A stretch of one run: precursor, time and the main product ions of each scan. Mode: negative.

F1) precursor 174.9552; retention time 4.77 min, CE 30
146.9607	100
101.0035	24
100.0077	13
146.0258	11
118.9648	9
145.0283	7
130.9429	7
128.0344	4
75.0074	3

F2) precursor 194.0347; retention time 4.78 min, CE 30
89.0033	100
158.8453	93
130.9910	92
150.0558	56
61.0087	42
88.0075	36
162.8380	35
116.9993	34
190.9990	34
92.9275	31
90.9320	21
164.0350	21
146.0258	15
116.0022	13

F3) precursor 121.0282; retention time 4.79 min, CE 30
121.0282	100
78.4382	4
72.5910	4
71.8679	3

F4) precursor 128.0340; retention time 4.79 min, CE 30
128.0344	100
72.9431	46
50.8915	29
50.7808	29
69.1691	28
70.6622	28

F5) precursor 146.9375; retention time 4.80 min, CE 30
71.2188	100
102.9472	74
114.5734	40
109.7917	38
135.4726	37

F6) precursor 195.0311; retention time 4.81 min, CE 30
160.8402	100
89.0033	8
130.9908	7
116.9981	5
193.0146	4
190.9983	3
195.0301	3
92.9275	3

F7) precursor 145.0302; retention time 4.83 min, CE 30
145.0299	100
101.0036	21
87.0244	19
76.8798	8
73.8972	7

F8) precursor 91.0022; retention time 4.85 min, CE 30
72.5137	100
66.3792	73
61.1350	66

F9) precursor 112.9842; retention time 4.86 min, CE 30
68.9943	100
112.9837	4

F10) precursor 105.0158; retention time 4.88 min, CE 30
105.0179	100
72.9916	85
76.7323	49
60.3861	48
77.1362	45
65.2554	43
68.8363	43
80.5557	38

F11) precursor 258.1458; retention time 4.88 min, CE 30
130.0858	100
258.1477	62
157.1329	39
214.1563	33
127.0490	17
73.0389	12
146.9373	10
201.1240	6
174.9973	5
99.0546	5
154.9915	5
80.0106	4
136.9366	4
95.0403	3

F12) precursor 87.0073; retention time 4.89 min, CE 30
87.0074	100
78.8809	20
58.8344	17

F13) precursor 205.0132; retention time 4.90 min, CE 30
159.0081	100
158.0107	37
157.8617	35
131.0119	24
125.8716	21
161.8486	15
130.0166	10
160.8422	10
175.0193	8
101.0036	6
176.9703	5
161.0223	4
205.0131	4
72.9916	4

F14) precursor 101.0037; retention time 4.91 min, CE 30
101.0035	100
72.3091	12
75.7267	10
64.7084	9
50.6712	8
59.5162	7

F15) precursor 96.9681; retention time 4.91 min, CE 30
78.9574	100
79.9558	5

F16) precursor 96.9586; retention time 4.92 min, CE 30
96.9584	100
78.9574	87
79.9556	5

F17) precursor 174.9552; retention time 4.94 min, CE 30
146.9594	100
101.0037	19
146.0258	13
100.0078	11
118.9647	8
130.9426	6
145.0284	6
70.9329	4
75.0074	3

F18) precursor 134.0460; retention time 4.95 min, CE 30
134.0467	100
72.9431	11
107.0349	10
114.0621	9

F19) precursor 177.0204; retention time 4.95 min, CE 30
101.0035	100
78.9573	30
141.8673	22
175.0038	19
158.9248	16
146.0255	15
100.0078	15
92.9945	7
131.0137	5
113.0008	5
159.8772	3

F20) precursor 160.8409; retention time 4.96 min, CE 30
160.8403	100
101.0036	46
100.0068	9
72.9916	6
99.0434	5
132.9799	4
57.0333	3
141.8672	3
87.0074	3
157.8621	2
116.9273	2
75.0074	2
107.0160	2
115.0190	2

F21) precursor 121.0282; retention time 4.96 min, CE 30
121.0280	100
71.3895	9
114.6874	4
109.0232	4
102.3818	4
78.8776	3

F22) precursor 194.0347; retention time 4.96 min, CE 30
130.9908	100
89.0039	66
158.8450	66
92.9274	46
116.9993	42
162.8380	40
190.9990	36
61.0087	33
90.9320	26
88.0075	25
116.0022	17
146.0242	15
192.0196	15
60.0122	12

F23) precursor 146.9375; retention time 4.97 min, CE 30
71.2752	100
102.9472	99
99.1969	39
87.6857	35
50.8575	35
75.4300	35
77.6515	35
58.3410	34

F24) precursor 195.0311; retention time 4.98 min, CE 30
160.8403	100
130.9908	10
89.0033	10
61.0087	5
116.9990	5
193.0144	4
92.9278	4
190.9994	4

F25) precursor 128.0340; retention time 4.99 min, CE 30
128.0344	100
68.1604	49
57.1466	48

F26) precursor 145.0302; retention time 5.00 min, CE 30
145.0302	100
69.9944	52
87.0244	21
101.0036	17
83.0487	11

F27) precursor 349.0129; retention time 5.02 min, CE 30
259.0190	100
303.0086	17
213.0116	10
103.9189	9
260.0182	6
275.0139	6
321.0184	5
171.9333	5
127.9424	4
258.0218	3

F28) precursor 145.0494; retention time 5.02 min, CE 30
87.0244	100
101.0036	81
83.0487	75
121.9706	41
119.0423	35

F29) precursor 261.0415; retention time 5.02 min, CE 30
130.0166	100
131.0122	59
203.0805	47
129.0197	27
218.0309	25
261.0390	18
217.0331	16
243.0307	8
70.9057	6
244.0292	6

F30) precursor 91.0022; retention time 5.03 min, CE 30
71.1174	100
74.4279	52

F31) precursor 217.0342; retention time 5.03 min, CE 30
217.0328	100
86.0085	6
87.0051	6
88.0388	5
130.0166	4
131.0364	2
101.0036	2
146.0811	2
173.0809	2
200.0194	2
133.0090	2
189.0166	2
75.0845	2
199.8692	2

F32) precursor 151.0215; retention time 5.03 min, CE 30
105.0157	100
130.9924	16
104.0196	14
84.0863	8

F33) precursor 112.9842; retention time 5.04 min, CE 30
68.9942	100
112.9848	4

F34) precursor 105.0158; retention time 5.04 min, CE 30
105.0179	100
72.9916	65
62.3236	36
71.7727	35
56.6941	35
59.0124	33
77.6041	33

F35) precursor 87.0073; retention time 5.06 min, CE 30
87.0074	100
71.5236	32
50.2131	19
58.8674	18

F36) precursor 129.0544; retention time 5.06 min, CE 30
72.0961	100
57.7284	98
103.8798	90
72.8009	80
70.0198	78

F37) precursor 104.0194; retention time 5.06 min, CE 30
78.2751	100
76.4354	99
72.9916	98
95.6346	97

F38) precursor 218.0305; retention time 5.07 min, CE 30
218.0310	100
112.9837	7
87.0051	6
159.8600	5
88.0388	5
145.0500	3
131.0123	3
127.8683	2
173.0248	2
71.1049	2
187.8732	2
83.0487	2
176.9234	2
68.9812	1

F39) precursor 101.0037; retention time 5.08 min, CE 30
101.0036	100
71.2507	15
98.7840	10
81.8452	9
63.6377	9
58.2658	8

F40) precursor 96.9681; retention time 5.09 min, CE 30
78.9574	100
79.9556	7

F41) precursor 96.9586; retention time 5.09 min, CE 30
96.9584	100
78.9574	80
79.9558	4

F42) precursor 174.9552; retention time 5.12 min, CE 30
146.9608	100
101.0035	16
100.0077	11
118.9649	9
146.0255	8
130.9429	6
145.0284	5

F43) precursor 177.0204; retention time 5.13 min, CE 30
101.0036	100
78.9574	40
141.8672	22
175.0037	20
146.0260	15
158.9249	14
100.0077	14
131.0138	9
113.0008	8
92.9947	6
70.9317	6
133.0294	3

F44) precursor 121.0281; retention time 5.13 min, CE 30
121.0280	100
71.9194	5
114.7889	3

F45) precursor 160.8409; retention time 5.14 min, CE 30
160.8403	100
101.0035	31
100.0068	7
99.0434	7
72.9916	6
132.9799	6
57.0333	5
116.9273	3
58.9931	3
130.0152	3
115.0190	2
87.0074	2
120.9889	2

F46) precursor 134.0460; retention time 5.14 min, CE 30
134.0466	100
70.9408	20
107.0349	10
112.0115	7

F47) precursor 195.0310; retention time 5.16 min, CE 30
160.8402	100
130.9910	10
89.0034	8
116.9990	4
92.9274	4
193.0151	4
61.0087	3
190.9992	3
195.0296	3
158.8449	3

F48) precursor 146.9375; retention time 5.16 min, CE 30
71.3884	100
102.9472	82
120.7935	43
130.2870	38
63.1408	36
50.8183	36

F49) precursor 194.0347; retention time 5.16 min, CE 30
130.9910	100
89.0034	75
158.8448	70
190.9990	37
116.9993	37
61.0087	35
92.9275	35
162.8380	34
88.0075	29
116.0022	19
90.9320	14
146.0258	14
164.0370	14
119.0140	13

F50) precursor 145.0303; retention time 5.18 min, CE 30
145.0299	100
101.0036	23
87.0244	20

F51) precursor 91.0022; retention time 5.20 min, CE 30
72.5131	100
81.0241	94
69.1794	84
69.8695	82
59.0908	77
51.4684	75

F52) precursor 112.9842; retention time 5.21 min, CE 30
68.9942	100
112.9848	4

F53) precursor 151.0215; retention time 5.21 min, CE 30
105.0158	100
130.9909	15
89.0033	15
104.0196	14
122.9501	11

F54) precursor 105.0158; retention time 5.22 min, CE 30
105.0179	100
72.0630	39
72.9354	32
79.0360	30

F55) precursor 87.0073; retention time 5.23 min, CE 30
87.0075	100
70.6943	72
65.1122	21
67.3416	21
70.8468	21

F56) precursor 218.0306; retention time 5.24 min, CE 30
218.0310	100
112.9838	9
159.8600	7
87.0051	7
127.8697	5
187.8707	5
135.0057	4
71.1049	3
68.9942	3
181.0500	3
83.0487	3
101.0036	2
130.0166	2
127.0534	2

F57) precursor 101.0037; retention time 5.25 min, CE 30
101.0037	100
71.3135	12
80.4845	11
79.4172	10

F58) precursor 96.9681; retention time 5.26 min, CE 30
78.9574	100
79.9556	4

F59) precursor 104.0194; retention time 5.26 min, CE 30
72.9916	100
57.0333	90
64.9863	73

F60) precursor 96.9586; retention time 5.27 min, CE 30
96.9584	100
78.9574	80
79.9556	3

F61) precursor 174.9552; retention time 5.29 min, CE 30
146.9609	100
101.0034	16
100.0078	11
118.9647	9
146.0257	7
145.0287	5
130.9426	5

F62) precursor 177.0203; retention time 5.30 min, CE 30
101.0035	100
78.9574	37
141.8672	26
146.0258	18
175.0035	18
100.0078	13
158.9252	12
92.9947	7
113.0008	7
131.0137	6
118.8983	4

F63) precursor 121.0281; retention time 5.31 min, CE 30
121.0280	100
70.9329	7
100.9737	4
77.0296	4

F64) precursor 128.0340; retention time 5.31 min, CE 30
128.0344	100
72.9408	38
53.9596	29

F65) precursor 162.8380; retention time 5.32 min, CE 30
162.8379	100
118.9915	15
103.0196	6
120.0440	5
142.9910	4
87.0051	3
133.0294	3
101.0036	3
161.0242	3
131.0123	2

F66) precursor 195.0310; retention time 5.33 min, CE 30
160.8402	100
130.9910	16
89.0035	14
61.0087	6
116.9981	5
92.9273	5
190.9990	4
193.0153	4
195.0301	4

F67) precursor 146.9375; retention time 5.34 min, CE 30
70.5064	100
102.9482	65
92.4004	32
68.6369	30

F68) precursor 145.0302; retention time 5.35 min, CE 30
145.0302	100
87.0244	29
70.5980	24
101.0036	23
88.3491	11
97.7235	11
95.4477	11
76.6679	10
61.7140	10
58.5478	10

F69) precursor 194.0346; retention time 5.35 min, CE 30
130.9909	100
89.0033	95
158.8465	65
61.0087	48
162.8380	46
92.9275	39
116.9993	37
88.0075	36
190.9990	33
90.9320	24
146.0258	16
116.0022	13
128.9962	12
118.0300	12

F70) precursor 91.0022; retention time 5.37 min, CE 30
68.3803	100
82.4277	98
59.9831	83
82.5748	81

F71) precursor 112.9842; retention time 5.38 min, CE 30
68.9942	100
112.9837	5

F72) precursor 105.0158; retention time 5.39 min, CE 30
105.0179	100
72.1252	78
95.5184	40
96.7170	38
63.2103	38

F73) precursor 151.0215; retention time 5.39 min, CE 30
105.0158	100
69.9453	59
130.9909	18
104.0196	17
92.9275	12
89.0041	11
63.0809	10

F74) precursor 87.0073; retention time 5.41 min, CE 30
87.0075	100
72.6691	32
66.1551	30
75.3351	27

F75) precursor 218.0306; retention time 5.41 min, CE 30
218.0310	100
112.9836	9
145.0500	6
83.0487	5
159.8600	4
127.8697	3
87.0059	3
68.9942	3
86.0085	2
187.8707	2
71.1037	2
189.0166	2
99.9243	2
127.0385	2

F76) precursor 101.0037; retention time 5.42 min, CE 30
101.0035	100
72.1781	15
65.0713	14
97.6759	13
63.4445	12
57.8563	12

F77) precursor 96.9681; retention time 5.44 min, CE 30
78.9574	100
79.9558	5

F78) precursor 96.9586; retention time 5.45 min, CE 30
96.9584	100
78.9574	76
79.9556	3

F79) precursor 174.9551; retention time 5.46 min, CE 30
146.9592	100
101.0035	17
118.9645	10
100.0078	7
146.0258	5
130.9426	4

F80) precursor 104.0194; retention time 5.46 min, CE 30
57.3483	100
60.0789	85
59.9770	83
87.4409	83

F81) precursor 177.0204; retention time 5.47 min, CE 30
101.0036	100
78.9573	41
141.8671	23
175.0036	21
146.0254	13
158.9248	11
100.0078	11
113.0008	10
131.0151	8
92.9947	7
98.0598	6
159.8772	4

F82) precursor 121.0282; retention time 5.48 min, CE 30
121.0280	100
71.6833	7
50.8396	4
81.9190	4
86.1949	4
66.0674	4
52.8623	3
78.2711	3
79.1915	3

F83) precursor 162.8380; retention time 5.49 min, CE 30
162.8380	100
118.9915	18
133.0294	5
101.0036	5
142.9926	4
103.0196	4
120.0440	3
58.9931	3
87.0244	3
161.0262	3
92.9938	2
72.9916	2
157.8621	2
88.9572	2

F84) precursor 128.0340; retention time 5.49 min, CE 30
128.0344	100
72.9437	28
59.4539	21
56.7565	20
65.0818	19

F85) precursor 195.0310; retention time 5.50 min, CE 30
160.8403	100
130.9910	15
89.0034	14
61.0088	6
116.9981	5
92.9275	4
193.0153	4
190.9990	3
165.8918	3

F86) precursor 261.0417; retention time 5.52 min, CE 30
130.0165	100
131.0121	62
129.0198	27
218.0308	24
217.0364	16
261.0437	10
243.0307	9
244.0292	8
219.0268	4

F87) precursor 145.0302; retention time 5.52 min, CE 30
145.0299	100
87.0244	29
101.0045	22
104.0860	11
50.9081	11

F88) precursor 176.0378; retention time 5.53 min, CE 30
101.0036	100
98.0598	52
78.9574	33
146.9594	25
100.0078	23
146.0259	23
158.9245	14
176.0376	13
174.0069	8
131.0151	8
113.0008	7
92.9947	7
118.9647	5
147.9630	4

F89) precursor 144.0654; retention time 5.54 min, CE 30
87.0244	100
81.7498	59
121.0041	55
53.4512	50
62.3287	46
61.6074	46
60.1213	46

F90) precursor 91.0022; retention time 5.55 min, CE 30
71.8633	100
50.4978	38

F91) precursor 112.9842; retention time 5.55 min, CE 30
68.9942	100
112.9837	4

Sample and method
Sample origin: Homo sapiens
MS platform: Agilent 6545 QTOF
Strain: MDA-MB-231
Material: breast cancer cells
Extract: 80% methanol
Genotype: KDM2B knockdown (shKDM2B)
This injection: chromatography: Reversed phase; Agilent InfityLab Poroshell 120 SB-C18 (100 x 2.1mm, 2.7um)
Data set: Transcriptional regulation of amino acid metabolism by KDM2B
